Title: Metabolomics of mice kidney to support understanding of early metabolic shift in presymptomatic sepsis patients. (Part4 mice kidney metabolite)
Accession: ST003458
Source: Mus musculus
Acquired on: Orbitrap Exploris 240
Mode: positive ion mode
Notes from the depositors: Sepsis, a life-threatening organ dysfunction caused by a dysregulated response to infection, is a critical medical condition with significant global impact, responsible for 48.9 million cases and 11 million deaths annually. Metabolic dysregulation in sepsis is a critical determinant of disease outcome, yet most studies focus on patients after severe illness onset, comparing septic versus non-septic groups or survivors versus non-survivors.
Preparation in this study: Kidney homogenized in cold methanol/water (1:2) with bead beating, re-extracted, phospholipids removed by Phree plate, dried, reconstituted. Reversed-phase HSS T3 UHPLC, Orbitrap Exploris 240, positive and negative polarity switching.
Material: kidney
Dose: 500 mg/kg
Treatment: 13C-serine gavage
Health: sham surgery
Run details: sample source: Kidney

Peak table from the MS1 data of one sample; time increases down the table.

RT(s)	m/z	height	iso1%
380	300.192	4.5e5	-
380	289.116	4.3e5	-
380	673.040	4.2e5	84
380	269.126	3.8e5	-
380	331.095	3.7e5	-
380	554.313	3.6e5	-
380	185.165	3.5e5	-
380	467.896	3.1e5	-
380	264.181	3.0e5	-
380	687.367	2.8e5	-
380	232.168	2.6e5	-
380	104.071	2.3e5	-
380	832.438	2.2e5	125
380	169.086	2.0e5	-
380	770.920	2.0e5	109
380	601.854	1.3e6	62
380	295.165	1.2e6	-
380	898.632	9.1e5	22
380	899.033	8.5e5	-
380	379.712	7.8e5	-
380	750.882	7.1e5	95
380	898.832	7.0e5	-
380	898.432	6.7e5	-
380	593.780	4.3e5	-
380	468.288	4.3e5	-
380	899.233	3.7e5	-
380	612.845	3.3e5	-
380	183.102	3.1e5	-
380	460.313	2.9e5	-
380	878.808	2.6e5	-
380	577.316	2.4e5	-
381	259.105	1.6e6	-
381	458.309	6.5e5	-
381	387.272	4.6e5	-
381	671.384	3.6e5	-
381	336.195	3.6e5	-
381	353.722	3.6e5	-
381	210.113	3.5e5	-
381	659.106	3.3e5	91
381	332.218	3.1e5	-
381	695.407	3.0e5	-
381	459.941	2.9e5	87
381	418.265	2.3e5	-
381	199.144	2.0e5	-
382	450.749	9.8e5	46
382	467.734	8.7e5	-
382	821.445	7.8e5	84
382	726.895	7.5e5	89
382	547.966	6.7e5	74
382	573.814	6.7e5	59
382	292.129	5.6e5	-
382	364.701	5.1e5	-
382	678.339	4.4e5	82
382	452.255	3.7e5	-
382	480.769	3.6e5	-
382	561.957	3.6e5	138
382	172.133	2.6e5	-
382	187.108	2.1e5	-
382	512.786	2.1e5	-
382	508.791	2.1e5	-
382	522.291	1.6e6	83
382	563.851	1.6e6	63
382	565.305	1.6e6	93
382	598.393	1.4e6	33
382	691.353	1.3e6	38
382	299.700	1.2e6	34
382	627.591	1.1e6	59
382	627.840	1.1e6	-
382	627.340	7.2e5	-
382	590.334	6.3e5	87
382	855.218	6.2e5	-
382	441.264	6.1e5	40
382	485.280	5.4e5	59
382	503.325	5.3e5	-
382	620.375	4.8e5	-
382	855.018	4.5e5	-
382	500.356	4.4e5	-
382	836.118	2.6e5	-
382	395.727	2.6e5	71
382	424.482	2.6e5	-
382	497.235	2.3e5	-
382	569.987	2.1e5	-
382	252.166	2.0e5	-
382	659.858	2.0e5	-
382	102.091	1.9e5	-
382	726.940	1.7e5	-
383	492.288	1.2e6	52
383	272.186	1.2e6	-
383	507.267	1.0e6	51
383	570.859	7.0e5	52
383	333.156	6.9e5	-
383	261.127	5.9e5	-
383	319.140	5.3e5	-
383	373.245	5.0e5	-
383	329.150	4.8e5	-
383	654.786	4.7e5	-
383	253.164	4.4e5	-
383	287.137	4.2e5	-
383	380.908	2.9e5	-
383	395.227	2.4e5	-
